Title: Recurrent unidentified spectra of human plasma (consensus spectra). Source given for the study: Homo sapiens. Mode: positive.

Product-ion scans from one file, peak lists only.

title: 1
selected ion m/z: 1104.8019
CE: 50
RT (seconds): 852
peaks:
70.026; I=126
70.062; I=999
72.078; I=535
84.078; I=120
86.093; I=92
87.052; I=135
98.057; I=65
102.052; I=62
110.068; I=75
112.084; I=108
115.084; I=72
120.078; I=309
126.052; I=64
129.099; I=94
136.073; I=206
165.052; I=91
182.078; I=165
183.146; I=86
193.094; I=63
195.110; I=59
239.100; I=63
240.132; I=88

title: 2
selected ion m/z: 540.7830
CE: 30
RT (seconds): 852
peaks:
60.044; I=69
86.096; I=999
130.065; I=94
159.076; I=52
159.091; I=278
228.098; I=104
270.192; I=52
297.169; I=164
347.692; I=133
361.690; I=517
362.192; I=170
396.201; I=309
396.702; I=108
405.206; I=397
405.707; I=165
407.251; I=333
408.254; I=55
431.720; I=127
432.221; I=70
440.725; I=47
475.235; I=242
475.737; I=99

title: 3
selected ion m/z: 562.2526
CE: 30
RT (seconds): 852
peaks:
56.050; I=184
70.065; I=416
84.045; I=199
86.097; I=280
101.071; I=192
102.055; I=178
120.081; I=998
129.102; I=137
130.050; I=387
147.077; I=778
183.149; I=394
186.092; I=105
211.144; I=619
249.124; I=999
263.070; I=205
277.118; I=518
294.112; I=248
310.213; I=301
374.102; I=207
409.139; I=163
439.255; I=161
554.282; I=223

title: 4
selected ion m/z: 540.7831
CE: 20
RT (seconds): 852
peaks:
86.096; I=786
87.099; I=43
361.690; I=109
362.191; I=23
396.201; I=20
405.206; I=117
407.251; I=70
426.727; I=21
431.719; I=135
432.221; I=59
440.725; I=174
441.226; I=78
475.236; I=999
475.737; I=448
476.239; I=80
484.241; I=373
484.742; I=180
485.243; I=21
531.778; I=84
532.278; I=32
540.783; I=45

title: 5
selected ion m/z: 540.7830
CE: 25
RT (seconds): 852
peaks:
86.096; I=999
159.091; I=86
228.098; I=98
297.169; I=53
347.693; I=69
361.690; I=468
362.192; I=143
396.200; I=194
396.702; I=67
405.206; I=390
405.708; I=136
407.251; I=185
426.728; I=49
431.719; I=249
432.221; I=102
440.724; I=204
441.226; I=76
475.235; I=823
475.737; I=422
476.237; I=63
484.240; I=179
484.742; I=105

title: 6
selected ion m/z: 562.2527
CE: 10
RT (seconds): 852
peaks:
147.077; I=199
178.231; I=30
249.123; I=33
277.118; I=228
278.122; I=32
294.112; I=81
310.212; I=37
391.128; I=24
409.139; I=999
410.142; I=157
439.255; I=35
487.255; I=215
488.259; I=43
520.170; I=87
538.181; I=759
539.184; I=118
562.251; I=118

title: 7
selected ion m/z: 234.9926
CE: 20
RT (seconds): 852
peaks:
55.935; I=42
105.034; I=127
167.987; I=999
168.990; I=40
181.966; I=48
191.003; I=68
199.977; I=50
208.014; I=26
211.977; I=221
229.029; I=88
229.987; I=683
230.990; I=45
234.993; I=40

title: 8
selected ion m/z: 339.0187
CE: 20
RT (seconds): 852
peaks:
105.033; I=36
211.977; I=124
226.008; I=208
229.987; I=32
244.018; I=70
254.002; I=327
255.005; I=31
272.013; I=377
273.016; I=45
297.992; I=213
298.996; I=28
316.003; I=999
317.006; I=133
334.014; I=56
339.018; I=22

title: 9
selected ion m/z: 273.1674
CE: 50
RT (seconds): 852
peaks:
55.054; I=110
55.934; I=121
56.965; I=651
67.054; I=105
81.070; I=104
84.960; I=999
86.096; I=144
91.054; I=117
102.970; I=304
105.070; I=322
120.981; I=168
158.928; I=209
176.938; I=575
180.081; I=382
180.888; I=117
181.089; I=221
182.096; I=149
194.949; I=278
196.112; I=119
208.954; I=126
226.894; I=125
273.167; I=198

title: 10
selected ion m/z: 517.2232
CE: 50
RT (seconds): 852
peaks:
107.008; I=21
131.008; I=18
151.034; I=49
165.050; I=14
193.045; I=13
195.060; I=60
209.076; I=22
221.076; I=16
237.071; I=18
239.087; I=95
243.120; I=27
253.102; I=16
265.102; I=35
283.113; I=33
287.147; I=32
309.128; I=19
327.139; I=18
331.173; I=11
415.191; I=24
449.236; I=18
477.231; I=22
517.223; I=999

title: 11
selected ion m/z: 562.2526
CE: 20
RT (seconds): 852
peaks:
86.097; I=146
120.081; I=249
130.050; I=151
147.077; I=925
183.149; I=94
211.144; I=202
249.123; I=696
263.069; I=210
277.118; I=999
278.122; I=121
294.112; I=255
310.212; I=265
374.102; I=156
374.171; I=126
392.112; I=87
409.139; I=628
410.141; I=92
439.255; I=209
487.255; I=194
520.170; I=249
538.181; I=311
554.282; I=112

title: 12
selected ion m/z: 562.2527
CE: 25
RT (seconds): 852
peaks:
70.065; I=201
86.097; I=226
101.071; I=117
102.055; I=124
120.081; I=549
130.050; I=275
147.077; I=877
183.150; I=202
211.144; I=365
249.124; I=999
250.127; I=107
263.070; I=203
277.118; I=718
294.112; I=279
310.213; I=263
374.102; I=225
374.171; I=113
409.139; I=316
439.255; I=191
487.255; I=130
520.170; I=109
554.282; I=162

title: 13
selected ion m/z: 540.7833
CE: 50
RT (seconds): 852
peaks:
60.044; I=89
70.065; I=232
86.096; I=458
102.055; I=55
110.071; I=379
112.087; I=194
130.065; I=260
132.081; I=54
157.108; I=84
159.092; I=999
160.095; I=65
170.060; I=86
225.171; I=262
242.197; I=97
253.166; I=84
270.192; I=74
324.147; I=54
379.256; I=162
389.241; I=54
390.226; I=66
407.251; I=266
408.255; I=50

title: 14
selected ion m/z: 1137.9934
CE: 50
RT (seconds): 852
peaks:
56.049; I=103
60.044; I=91
70.065; I=131
74.060; I=416
84.044; I=89
84.080; I=999
102.054; I=60
120.080; I=621
125.070; I=61
129.102; I=989
136.075; I=269
143.081; I=75
153.065; I=70
161.091; I=77
171.076; I=251
186.091; I=65
216.134; I=71
223.107; I=123
231.112; I=220
240.097; I=64
259.107; I=138
360.155; I=100

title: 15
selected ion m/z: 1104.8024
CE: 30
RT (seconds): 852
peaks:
70.065; I=493
72.080; I=348
87.055; I=116
136.075; I=557
165.054; I=179
182.081; I=999
183.084; I=87
193.096; I=169
202.082; I=110
230.077; I=91
239.102; I=793
240.106; I=92
240.134; I=149
259.103; I=253
268.129; I=74
296.124; I=244
335.135; I=87
337.150; I=114
353.145; I=169
382.172; I=97
422.167; I=80
440.177; I=254

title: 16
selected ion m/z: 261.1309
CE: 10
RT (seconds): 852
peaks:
176.001; I=15
194.011; I=10
219.898; I=8
219.973; I=7
219.990; I=41
220.028; I=28
237.908; I=10
237.977; I=30
238.001; I=58
238.038; I=28
239.002; I=6
239.034; I=5
243.211; I=5
261.131; I=999

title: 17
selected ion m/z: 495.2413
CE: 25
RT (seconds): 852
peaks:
437.236; I=7
495.241; I=999

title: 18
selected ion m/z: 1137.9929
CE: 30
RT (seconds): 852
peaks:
74.060; I=101
84.080; I=274
120.080; I=205
129.102; I=999
130.105; I=47
161.091; I=30
171.076; I=58
171.112; I=66
182.081; I=34
198.123; I=88
216.134; I=414
217.137; I=32
269.113; I=40
277.118; I=33
303.165; I=36
327.167; I=28
360.155; I=109
397.208; I=91
411.167; I=34
429.177; I=57
447.188; I=32
484.241; I=36

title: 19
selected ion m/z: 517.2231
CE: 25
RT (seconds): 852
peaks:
70.065; I=11
89.060; I=6
103.039; I=11
133.086; I=8
136.076; I=6
156.077; I=8
218.970; I=6
517.223; I=999

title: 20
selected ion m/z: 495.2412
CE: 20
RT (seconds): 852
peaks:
495.241; I=999

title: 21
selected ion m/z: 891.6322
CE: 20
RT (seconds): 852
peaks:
80.944; I=39
134.999; I=28
182.078; I=40
204.083; I=26
239.100; I=30
440.176; I=20
749.050; I=46
749.386; I=44
749.721; I=22
768.376; I=15
792.596; I=31
883.224; I=19
888.229; I=63
888.429; I=65
888.628; I=54
888.834; I=56
889.036; I=18
891.632; I=999

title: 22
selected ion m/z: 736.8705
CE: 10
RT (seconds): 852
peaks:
136.073; I=91
182.079; I=661
183.082; I=67
239.100; I=282
296.122; I=74
353.144; I=116
440.176; I=217
441.178; I=44
706.690; I=84
706.858; I=170
707.024; I=116
707.193; I=115
707.358; I=89
729.533; I=38
733.870; I=131
734.036; I=301
734.202; I=381
734.368; I=322
734.535; I=216
734.703; I=136
735.038; I=38
736.871; I=999

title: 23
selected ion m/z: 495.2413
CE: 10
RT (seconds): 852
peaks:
495.241; I=999

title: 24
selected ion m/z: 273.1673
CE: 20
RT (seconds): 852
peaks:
196.112; I=21
208.955; I=6
232.928; I=18
250.939; I=11
273.167; I=999

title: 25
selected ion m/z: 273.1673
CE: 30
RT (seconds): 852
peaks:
56.965; I=6
84.081; I=7
84.960; I=29
86.096; I=10
102.970; I=5
105.070; I=14
121.028; I=6
176.938; I=5
181.089; I=7
185.012; I=9
196.112; I=36
204.933; I=8
208.955; I=9
232.928; I=12
248.974; I=6
273.167; I=999

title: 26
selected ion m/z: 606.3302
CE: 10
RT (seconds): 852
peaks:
540.783; I=9
606.330; I=999

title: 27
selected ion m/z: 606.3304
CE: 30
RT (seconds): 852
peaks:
86.095; I=999
132.101; I=141
159.091; I=56
173.128; I=170
201.122; I=125
228.097; I=47
245.185; I=170
246.107; I=39
361.690; I=170
362.191; I=51
396.200; I=104
405.206; I=189
405.707; I=64
407.251; I=189
431.719; I=131
432.220; I=46
440.724; I=123
441.226; I=47
475.235; I=391
475.736; I=175
484.240; I=141
484.741; I=68

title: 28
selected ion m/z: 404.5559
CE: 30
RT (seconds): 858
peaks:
60.043; I=50
86.096; I=999
87.099; I=48
130.064; I=63
132.101; I=317
159.091; I=192
228.097; I=23
297.169; I=76
347.692; I=44
361.690; I=165
362.191; I=60
379.256; I=23
396.201; I=138
396.702; I=60

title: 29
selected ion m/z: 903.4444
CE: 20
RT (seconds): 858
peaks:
80.944; I=23
167.030; I=25
186.073; I=93
204.083; I=132
256.078; I=22
274.089; I=329
275.092; I=32
292.100; I=115
327.130; I=25
366.137; I=93
684.700; I=55
685.035; I=66
685.369; I=44
752.394; I=402
752.728; I=542
753.062; I=330
753.396; I=125
806.412; I=726
806.746; I=999
807.080; I=664
807.414; I=265
807.748; I=56

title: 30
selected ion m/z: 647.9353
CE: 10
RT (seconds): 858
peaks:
645.132; I=15
647.935; I=999

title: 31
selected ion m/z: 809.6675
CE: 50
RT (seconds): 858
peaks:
70.065; I=785
83.061; I=94
84.045; I=737
84.081; I=592
86.097; I=916
101.071; I=540
102.055; I=257
110.072; I=999
112.087; I=175
115.087; I=104
129.066; I=166
129.102; I=594
131.118; I=94
175.119; I=319
183.149; I=126
197.129; I=254
215.139; I=457
225.124; I=133
240.134; I=179
241.082; I=98
242.150; I=94
267.109; I=130

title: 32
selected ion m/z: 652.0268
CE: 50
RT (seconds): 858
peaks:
70.065; I=999
72.080; I=797
84.080; I=113
86.096; I=254
110.071; I=368
129.102; I=98
143.117; I=167
147.112; I=93
162.102; I=77
169.133; I=187
183.149; I=156
197.128; I=147
199.107; I=86
211.144; I=105
221.103; I=105
227.102; I=109
244.165; I=253
267.108; I=84
310.212; I=67
325.187; I=79
331.169; I=87
356.145; I=71

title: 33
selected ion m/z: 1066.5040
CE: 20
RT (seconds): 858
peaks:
218.970; I=65
228.171; I=75
284.124; I=64
325.187; I=72
326.171; I=59
339.203; I=999
340.206; I=58
343.197; I=154
410.240; I=69
454.229; I=92
514.178; I=299
536.307; I=91
553.334; I=813
554.337; I=82
569.257; I=81
611.231; I=53
622.319; I=129
624.371; I=64
724.315; I=87
741.340; I=53
852.373; I=485
853.375; I=83

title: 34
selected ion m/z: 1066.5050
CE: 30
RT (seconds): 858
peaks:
70.066; I=503
101.071; I=303
118.087; I=148
183.150; I=399
209.092; I=80
211.145; I=477
213.087; I=344
215.139; I=148
218.970; I=98
228.171; I=223
284.124; I=350
325.187; I=188
326.171; I=72
328.114; I=81
339.203; I=999
340.206; I=66
410.240; I=70
443.142; I=74
454.230; I=91
514.178; I=205
553.335; I=64
569.257; I=103

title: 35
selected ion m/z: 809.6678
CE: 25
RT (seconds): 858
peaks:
101.071; I=27
175.119; I=179
215.139; I=61
297.145; I=49
361.666; I=29
645.849; I=48
646.351; I=35
695.014; I=28
695.347; I=28
710.370; I=35
710.873; I=25
793.668; I=134
793.919; I=208
794.169; I=185
794.419; I=102
794.671; I=37
805.165; I=74
805.415; I=127
805.665; I=134
805.915; I=88
806.165; I=50
809.668; I=999

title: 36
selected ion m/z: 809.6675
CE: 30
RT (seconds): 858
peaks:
84.045; I=136
86.097; I=188
101.071; I=371
110.072; I=220
175.119; I=999
197.129; I=152
215.139; I=680
225.124; I=157
297.145; I=224
353.182; I=135
568.314; I=140
645.849; I=262
646.350; I=168
710.370; I=165
793.668; I=342
793.918; I=578
794.169; I=506
794.419; I=280
805.415; I=251
805.664; I=257
805.914; I=183
809.668; I=727

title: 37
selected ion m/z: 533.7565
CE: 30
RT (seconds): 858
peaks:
70.065; I=435
84.045; I=38
86.097; I=52
101.071; I=94
118.086; I=38
169.134; I=33
183.149; I=51
185.056; I=62
203.066; I=53
211.144; I=69
213.087; I=102
215.139; I=999
216.143; I=83
218.970; I=75
228.171; I=37
231.061; I=48
284.124; I=93
339.203; I=201
340.206; I=28
454.230; I=24
494.261; I=31
514.177; I=58

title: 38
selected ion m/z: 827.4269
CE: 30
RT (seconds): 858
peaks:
86.097; I=208
101.071; I=415
110.072; I=288
197.129; I=171
215.139; I=775
246.156; I=537
332.664; I=295
645.849; I=285
646.351; I=192
710.370; I=174
807.175; I=210
807.424; I=210
811.428; I=548
811.678; I=946
811.929; I=704
812.179; I=434
812.429; I=173
823.175; I=315
823.424; I=342
823.674; I=234
823.919; I=213
827.428; I=999

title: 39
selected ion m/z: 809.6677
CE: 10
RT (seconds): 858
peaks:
809.668; I=542
809.918; I=999

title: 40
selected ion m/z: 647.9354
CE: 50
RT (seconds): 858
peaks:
56.050; I=81
70.065; I=839
84.045; I=800
84.081; I=590
86.097; I=999
101.071; I=393
102.055; I=274
110.072; I=705
112.087; I=120
115.087; I=68
129.066; I=146
129.102; I=545
141.066; I=72
157.097; I=85
175.119; I=240
183.149; I=138
197.129; I=251
215.139; I=340
225.124; I=86
240.134; I=109
241.082; I=81
267.109; I=92

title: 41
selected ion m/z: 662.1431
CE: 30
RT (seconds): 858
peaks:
84.045; I=275
84.081; I=241
86.097; I=510
101.071; I=414
102.055; I=238
129.102; I=547
197.129; I=350
215.139; I=999
225.124; I=191
243.134; I=128
246.156; I=155
332.664; I=155
353.182; I=180
397.191; I=200
563.286; I=267
563.787; I=158
595.285; I=380
595.786; I=211
606.802; I=264
607.303; I=150
638.801; I=343
639.302; I=217

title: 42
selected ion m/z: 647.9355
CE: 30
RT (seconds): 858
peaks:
84.045; I=302
84.081; I=229
86.097; I=507
101.071; I=430
102.055; I=245
129.102; I=525
175.119; I=346
197.129; I=404
215.139; I=999
225.124; I=197
297.145; I=151
353.182; I=192
527.767; I=298
528.269; I=177
559.766; I=387
560.267; I=206
571.283; I=313
571.785; I=192
603.282; I=405
603.784; I=232
627.826; I=202
628.328; I=146

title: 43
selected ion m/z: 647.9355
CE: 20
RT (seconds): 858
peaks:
101.071; I=27
175.119; I=46
215.139; I=114
225.123; I=19
243.134; I=43
297.145; I=62
361.666; I=22
559.767; I=50
560.268; I=31
603.283; I=42
603.783; I=31
606.312; I=25
606.646; I=38
635.337; I=62
635.536; I=23
644.333; I=239
644.534; I=401
644.734; I=337
644.934; I=202
645.134; I=122
645.335; I=45
647.935; I=999

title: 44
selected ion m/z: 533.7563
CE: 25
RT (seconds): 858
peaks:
70.065; I=209
86.097; I=30
101.071; I=49
118.086; I=21
169.134; I=24
185.056; I=36
203.066; I=41
211.144; I=29
213.087; I=56
215.139; I=999
216.143; I=85
218.970; I=50
228.171; I=28
231.061; I=51
284.124; I=65
325.188; I=21
339.203; I=197
340.206; I=28
443.142; I=20
494.262; I=29
511.288; I=21
514.178; I=78

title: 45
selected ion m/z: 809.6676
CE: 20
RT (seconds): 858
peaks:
175.119; I=45
297.145; I=12
645.850; I=11
793.669; I=32
793.918; I=59
794.168; I=47
794.419; I=31
794.670; I=14
805.165; I=27
805.415; I=46
805.665; I=47
805.916; I=36
806.165; I=24
809.668; I=999

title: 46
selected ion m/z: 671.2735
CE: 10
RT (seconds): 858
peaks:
495.241; I=12
671.273; I=999

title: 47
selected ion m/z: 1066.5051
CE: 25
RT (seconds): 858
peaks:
70.066; I=98
101.071; I=80
118.087; I=77
183.150; I=86
211.145; I=167
213.087; I=87
215.139; I=84
228.171; I=135
284.125; I=163
325.187; I=110
326.171; I=66
339.203; I=999
343.198; I=69
410.240; I=80
454.230; I=88
514.178; I=232
536.308; I=62
553.335; I=231
569.257; I=109
611.230; I=57
622.320; I=86
852.373; I=85

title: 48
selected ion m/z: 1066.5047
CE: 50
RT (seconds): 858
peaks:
70.066; I=999
83.061; I=22
84.045; I=82
86.097; I=61
101.071; I=63
141.103; I=26
181.098; I=29
183.150; I=173
185.056; I=34
185.092; I=69
211.144; I=32
213.087; I=202
238.119; I=27
284.125; I=25

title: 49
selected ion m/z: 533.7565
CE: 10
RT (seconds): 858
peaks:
215.139; I=999
216.143; I=85
231.061; I=84
284.124; I=25
339.203; I=33
343.197; I=33
418.729; I=21
443.140; I=27
514.178; I=539
515.181; I=126
533.753; I=52

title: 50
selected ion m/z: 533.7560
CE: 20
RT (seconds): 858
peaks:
70.065; I=99
203.066; I=27
213.087; I=30
215.139; I=999
216.143; I=88
218.970; I=35
231.061; I=61
284.124; I=42
339.203; I=160
443.141; I=21
514.178; I=115
515.182; I=33

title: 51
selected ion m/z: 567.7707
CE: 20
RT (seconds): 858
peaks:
56.050; I=198
72.081; I=276
86.097; I=134
106.050; I=192
197.092; I=78
214.119; I=601
218.970; I=78
235.075; I=137
244.093; I=137
253.085; I=999
259.074; I=186
277.085; I=226
326.135; I=86
343.161; I=620
346.107; I=79
364.117; I=207
382.128; I=441
390.169; I=309
391.172; I=69
477.201; I=97
495.211; I=686
496.215; I=126

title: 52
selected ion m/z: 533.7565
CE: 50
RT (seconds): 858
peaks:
70.065; I=999
71.069; I=36
72.081; I=32
84.045; I=114
86.097; I=78
88.039; I=35
101.071; I=84
110.071; I=20
183.149; I=124
185.056; I=62
185.092; I=33
211.144; I=44
213.087; I=169
215.139; I=197
218.970; I=24
241.002; I=27
284.124; I=60

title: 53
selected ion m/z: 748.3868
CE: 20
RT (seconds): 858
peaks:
135.000; I=16
748.386; I=999

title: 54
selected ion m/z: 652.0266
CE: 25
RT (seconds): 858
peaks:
70.065; I=182
72.081; I=924
74.060; I=81
86.096; I=332
102.055; I=75
143.118; I=999
171.113; I=802
231.098; I=144
244.165; I=298
320.195; I=78
325.187; I=115
331.168; I=288
331.670; I=103
345.166; I=266
345.667; I=113
358.209; I=86
401.708; I=457
402.210; I=182
458.251; I=91
493.204; I=111
499.768; I=96
568.345; I=195

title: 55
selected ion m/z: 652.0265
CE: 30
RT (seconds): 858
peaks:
70.065; I=355
72.080; I=999
86.096; I=384
102.055; I=83
110.071; I=125
143.118; I=802
169.133; I=83
171.113; I=433
226.155; I=84
231.097; I=122
244.165; I=441
267.108; I=84
325.187; I=209
331.168; I=420
331.670; I=149
345.166; I=261
345.667; I=101
358.208; I=139
401.708; I=268
402.209; I=86
493.204; I=129
568.346; I=115

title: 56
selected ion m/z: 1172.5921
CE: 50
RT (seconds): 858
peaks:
60.040; I=141
70.061; I=850
72.077; I=676
84.040; I=519
96.040; I=181
98.056; I=164
101.067; I=241
110.067; I=129
121.024; I=259
126.051; I=543
138.051; I=401
144.062; I=346
155.078; I=167
157.093; I=136
167.078; I=144
169.130; I=161
173.125; I=999
185.088; I=145
186.072; I=154
201.120; I=536
228.131; I=133
254.146; I=125

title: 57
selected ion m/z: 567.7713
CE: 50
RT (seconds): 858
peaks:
56.050; I=348
60.045; I=127
70.065; I=625
72.081; I=999
84.045; I=303
84.081; I=114
86.097; I=996
88.040; I=196
102.055; I=299
110.072; I=144
157.097; I=136
167.082; I=387
169.098; I=159
173.129; I=158
185.092; I=337
189.087; I=146
195.077; I=127
197.092; I=131
213.087; I=134
214.119; I=146
280.166; I=178
298.176; I=114

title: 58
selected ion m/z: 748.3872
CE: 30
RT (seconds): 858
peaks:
70.062; I=32
80.945; I=21
84.041; I=14
86.094; I=45
101.068; I=28
135.000; I=22
155.079; I=12
189.121; I=16
283.138; I=46
311.133; I=66
382.170; I=20
507.290; I=19
615.793; I=57
616.294; I=40
642.994; I=31
643.328; I=34
714.379; I=12
723.711; I=14
742.382; I=18
742.718; I=27
743.380; I=13
748.386; I=999

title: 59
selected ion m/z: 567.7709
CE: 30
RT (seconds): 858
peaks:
56.050; I=440
70.065; I=236
72.081; I=999
86.097; I=688
102.055; I=298
106.050; I=183
189.087; I=216
197.092; I=222
214.119; I=941
218.970; I=206
235.075; I=262
244.093; I=278
253.085; I=891
259.075; I=407
277.085; I=286
280.166; I=171
298.176; I=219
343.161; I=351
346.106; I=165
364.117; I=208
382.128; I=174
390.169; I=175

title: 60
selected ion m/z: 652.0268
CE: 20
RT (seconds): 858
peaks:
70.065; I=73
72.081; I=555
86.096; I=145
143.118; I=908
171.113; I=999
172.116; I=96
231.098; I=76
244.165; I=160
320.196; I=78
345.166; I=166
401.708; I=260
402.211; I=85
435.241; I=163
435.743; I=73
458.250; I=150
508.776; I=62
568.346; I=181
589.323; I=83
589.657; I=73
595.325; I=217
595.659; I=265
639.384; I=69

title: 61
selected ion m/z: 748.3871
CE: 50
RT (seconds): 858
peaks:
60.042; I=94
70.062; I=999
72.078; I=178
84.042; I=300
86.094; I=413
95.058; I=98
101.068; I=205
112.084; I=297
113.068; I=64
115.084; I=295
120.078; I=199
129.063; I=110
155.079; I=363
183.074; I=251
197.126; I=89
212.101; I=114
226.153; I=63
227.112; I=123
254.148; I=175
283.138; I=225
284.133; I=75
311.133; I=216

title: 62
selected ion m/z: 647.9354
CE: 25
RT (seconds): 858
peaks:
84.045; I=143
86.097; I=221
101.071; I=286
102.055; I=171
129.102; I=319
175.119; I=268
197.129; I=294
215.139; I=999
225.123; I=173
243.134; I=243
297.145; I=259
353.182; I=195
527.766; I=106
559.766; I=455
560.267; I=219
571.285; I=109
603.282; I=436
603.783; I=268
627.825; I=103
644.333; I=125
644.534; I=119
644.734; I=135

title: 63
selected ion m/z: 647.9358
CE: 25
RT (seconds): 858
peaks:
86.097; I=146
101.071; I=201
102.055; I=116
129.102; I=235
175.119; I=176
197.129; I=154
215.139; I=725
225.124; I=140
243.135; I=174
297.145; I=178
559.767; I=311
560.268; I=154
603.282; I=265
603.784; I=171
631.734; I=200
644.333; I=575
644.534; I=999
644.734; I=980
644.934; I=577
645.134; I=314
645.335; I=166
647.935; I=563
